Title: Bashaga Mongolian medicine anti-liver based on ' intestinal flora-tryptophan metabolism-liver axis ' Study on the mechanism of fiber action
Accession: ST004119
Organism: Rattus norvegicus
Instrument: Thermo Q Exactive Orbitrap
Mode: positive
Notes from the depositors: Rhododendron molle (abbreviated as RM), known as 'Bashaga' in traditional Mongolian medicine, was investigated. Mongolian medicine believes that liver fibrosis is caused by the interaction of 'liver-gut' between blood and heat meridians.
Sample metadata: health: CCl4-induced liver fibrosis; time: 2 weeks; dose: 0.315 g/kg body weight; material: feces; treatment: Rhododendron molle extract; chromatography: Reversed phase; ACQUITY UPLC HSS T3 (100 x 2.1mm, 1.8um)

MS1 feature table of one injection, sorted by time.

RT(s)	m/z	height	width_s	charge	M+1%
710	389.214	1.9e5	15	-	-
710	570.421	1.9e5	30	-	-
710	381.315	1.8e5	19	-	-
712	200.228	1.7e6	52	-	-
712	439.357	1.4e6	9	1	34
712	395.331	6.8e5	17	1	26
712	675.422	6.2e5	9	-	-
712	670.469	5.7e5	9	-	-
712	476.410	4.4e5	11	-	-
712	485.249	3.7e5	26	-	-
712	445.277	3.5e5	19	-	-
712	599.411	3.2e5	17	-	-
712	655.525	3.1e5	17	-	-
712	625.502	2.9e5	19	-	-
712	427.207	2.6e5	26	-	-
712	166.098	2.5e5	17	-	-
712	639.536	2.5e5	17	-	-
712	558.384	2.4e5	62	-	-
712	463.377	2.1e5	11	-	-
714	645.412	2.1e6	17	1	55
714	457.331	8.2e5	11	-	-
714	444.355	8.1e5	24	-	-
714	371.240	7.3e5	19	-	-
714	631.490	6.4e5	19	1	47
714	677.507	6.4e5	17	1	51
714	740.558	5.2e5	9	-	-
714	435.323	4.8e5	9	-	-
714	627.460	4.3e5	19	-	-
714	573.413	4.1e5	13	-	-
714	679.547	4.0e5	13	-	-
714	718.582	3.3e5	21	-	-
714	497.324	2.9e5	17	-	-
714	689.495	2.9e5	9	-	-
714	315.178	2.9e5	11	-	-
714	721.576	2.7e5	17	-	-
714	595.433	2.5e5	30	-	-
714	357.279	2.4e5	19	-	-
714	359.168	2.0e5	45	-	-
714	675.319	2.0e5	60	-	-
714	606.424	1.9e5	15	-	-
717	340.284	1.9e6	9	-	-
717	535.270	1.2e6	6	1	51
717	380.209	9.2e5	17	1	20
717	383.331	7.9e5	19	-	-
719	431.352	1.3e6	17	-	-
719	455.350	8.7e5	15	1	39
719	643.490	8.6e5	69	-	-
719	130.154	8.2e5	32	-	-
719	293.247	6.8e5	11	-	-
719	451.318	4.5e5	11	-	-
719	575.334	4.3e5	9	-	-
719	243.084	3.5e5	13	-	-
719	409.310	3.0e5	19	-	-
719	200.255	2.5e5	56	-	-
719	498.327	2.4e5	77	-	-
719	594.480	2.1e5	11	-	-
719	589.482	2.1e5	34	-	-
719	447.256	1.9e5	47	-	-
719	587.466	1.9e5	11	-	-
721	284.295	2.6e6	9	-	-
721	441.373	1.9e6	9	1	25
721	381.352	5.5e5	11	-	-
721	439.320	5.3e5	19	-	-
721	397.310	4.7e5	13	-	-
721	733.548	4.3e5	13	-	-
721	644.421	4.0e5	22	-	-
721	647.425	3.8e5	28	-	-
721	512.504	3.2e5	19	-	-
721	382.243	2.9e5	47	-	-
721	439.390	2.8e5	9	-	-
721	716.441	2.3e5	41	-	-
721	603.497	2.3e5	34	-	-
721	627.496	2.0e5	11	-	-
721	528.317	1.9e5	32	-	-
721	445.835	1.9e5	39	-	-
723	279.232	2.0e6	11	1	20
723	369.352	1.4e6	15	1	29
723	281.247	7.7e5	6	-	-
723	499.340	5.7e5	11	-	-
723	441.333	4.4e5	24	-	-
723	425.342	4.2e5	13	-	-
723	261.221	3.9e5	11	-	-
723	299.258	1.9e5	13	-	-
723	481.327	1.9e5	13	-	-
725	577.482	7.9e5	11	-	-
725	334.310	6.4e5	11	-	-
725	201.233	4.3e5	75	-	-
725	200.270	2.0e5	17	-	-
727	483.381	8.1e5	9	-	-
730	578.511	2.5e6	13	1	35
730	484.347	1.2e6	9	-	-
730	399.325	8.7e5	13	-	-
730	501.355	8.6e5	28	1	43
730	397.383	8.4e5	13	1	26
730	471.343	5.8e5	13	1	35
730	593.477	5.1e5	24	-	-
730	365.198	4.2e5	6	-	-
730	701.480	4.0e5	13	-	-
730	328.266	4.0e5	22	-	-
730	431.388	3.6e5	19	-	-
730	257.267	2.9e5	13	-	-
730	576.496	2.9e5	65	-	-
730	870.133	2.5e5	37	-	-
730	410.312	2.4e5	15	-	-
730	542.514	2.3e5	13	-	-
730	415.394	2.3e5	11	-	-
730	617.277	2.2e5	15	-	-
730	663.282	1.8e5	22	-	-
732	415.357	1.5e6	17	-	-
732	393.351	1.5e6	9	-	-
732	217.195	9.0e5	9	-	-
732	443.295	8.1e5	9	-	-
732	545.323	5.8e5	11	-	-
732	189.164	4.3e5	9	-	-
732	497.358	3.7e5	24	-	-
732	310.310	3.5e5	9	-	-
732	582.335	3.0e5	11	-	-
732	855.371	3.0e5	13	-	-
732	257.115	2.6e5	24	-	-
732	498.362	2.6e5	19	-	-
732	781.526	2.4e5	13	-	-
732	689.400	2.3e5	15	-	-
732	185.989	2.1e5	50	-	-
732	130.199	2.0e5	17	-	-
732	103.956	2.0e5	26	-	-
732	158.986	2.0e5	11	-	-
732	761.580	1.9e5	15	-	-
732	871.371	1.9e5	24	-	-
734	454.341	1.4e6	13	1	42
734	432.359	1.2e6	17	-	-
734	514.483	7.2e5	11	1	47
734	469.329	5.1e5	11	-	-
734	619.490	4.7e5	6	-	-
734	383.367	4.4e5	24	-	-
734	414.346	3.9e5	13	-	-
734	200.313	3.0e5	67	-	-
734	200.219	2.7e5	43	-	-
734	387.362	2.4e5	9	-	-
734	201.231	2.2e5	142	-	-
738	256.263	2.2e6	9	-	-
738	132.531	1.9e6	17	-	-
738	428.360	8.1e5	9	-	-
738	505.298	3.0e5	19	-	-
738	191.179	2.2e5	17	-	-
740	112.520	6.4e5	26	-	-
740	121.023	4.2e5	39	-	-
740	182.018	2.8e5	60	-	-
740	201.250	2.1e5	28	-	-
742	399.326	1.3e6	9	-	-
742	112.518	3.3e5	22	-	-
742	270.331	2.8e5	26	-	-
742	645.467	2.6e5	9	-	-
742	177.164	2.5e5	13	-	-
742	488.446	2.1e5	11	-	-
742	200.212	2.0e5	22	-	-
745	312.326	2.6e6	9	-	-
745	425.341	2.0e6	9	-	-
745	423.323	1.9e6	9	1	30
745	411.325	1.7e6	9	-	-
745	401.341	1.5e6	15	1	31
745	393.351	1.2e6	9	-	-
745	376.321	1.1e6	7	-	-
745	383.330	7.3e5	11	1	35
745	556.407	5.1e5	9	-	-
745	110.522	3.3e5	11	-	-
745	301.162	3.3e5	13	-	-
745	868.391	2.9e5	11	-	-
745	869.881	2.7e5	26	-	-
745	447.346	2.2e5	13	-	-
745	637.441	1.8e5	22	-	-
747	645.411	2.0e6	19	-	-
747	132.035	6.2e5	39	-	-
747	538.388	6.2e5	7	-	-
747	603.365	3.9e5	13	-	-
747	856.609	3.2e5	15	-	-
747	826.100	3.0e5	24	-	-
747	869.629	2.6e5	19	-	-
747	629.417	2.0e5	11	-	-
747	668.490	2.0e5	11	-	-
747	345.909	1.8e5	24	-	-
749	605.420	7.5e5	19	1	45
749	228.007	2.9e5	60	-	-
749	142.991	2.8e5	37	-	-
749	409.310	2.1e5	24	-	-
751	298.310	2.0e6	9	-	-
751	360.326	1.1e6	6	-	-
753	447.287	1.3e6	9	1	28
753	528.498	4.9e5	11	-	-
753	640.456	4.3e5	15	-	-
753	201.230	1.9e5	13	-	-
755	693.563	1.6e6	22	1	45
755	425.304	9.4e5	9	-	-
755	343.222	8.3e5	6	-	-
755	512.503	5.5e5	15	-	-
755	631.490	4.5e5	11	-	-
755	481.365	4.0e5	11	-	-
755	550.480	3.5e5	11	-	-
755	515.864	3.4e5	9	-	-
755	575.466	3.3e5	11	-	-
755	313.273	3.2e5	28	-	-
755	387.199	2.9e5	9	-	-
755	395.331	2.8e5	6	-	-
758	628.194	1.4e6	7	1	53
758	663.423	5.6e5	9	-	-
758	467.350	3.6e5	9	-	-
758	633.149	3.5e5	7	-	-
758	449.339	3.3e5	11	-	-
758	187.127	1.8e5	24	-	-
758	181.949	1.8e5	28	-	-
760	413.378	1.4e6	19	-	-
760	579.459	8.3e5	9	-	-
760	397.346	8.2e5	13	1	43
760	536.165	7.2e5	19	1	35
760	557.477	3.6e5	9	-	-
760	430.376	2.7e5	24	-	-
762	112.520	5.6e5	15	-	-
762	610.183	4.9e5	24	1	57
762	110.522	4.7e5	17	-	-
762	175.148	3.7e5	11	-	-
762	109.522	2.7e5	13	-	-
762	827.588	2.4e5	13	-	-
764	414.345	5.2e5	6	-	-
764	613.479	4.5e5	11	-	-
764	263.237	3.5e5	15	-	-
764	397.383	2.9e5	22	-	-
764	135.117	2.9e5	13	-	-
764	177.164	2.7e5	11	-	-
764	461.235	2.7e5	28	-	-
764	123.117	2.6e5	15	-	-
764	735.465	2.3e5	15	-	-
764	589.427	2.3e5	30	-	-
764	149.133	2.0e5	15	-	-
766	578.511	2.6e6	13	1	38
766	385.346	2.0e6	13	1	29
766	425.339	1.6e6	9	-	-
766	663.488	2.6e5	11	-	-
766	405.351	2.3e5	9	-	-
766	144.138	1.9e5	32	-	-
768	403.357	1.7e6	11	-	-
768	419.352	1.1e6	11	-	-
768	811.587	3.0e5	13	-	-
768	612.322	1.8e5	11	-	-
770	556.316	3.6e5	26	-	-
773	443.352	7.7e5	9	-	-
775	486.364	3.8e5	9	-	-
775	862.683	2.9e5	11	-	-
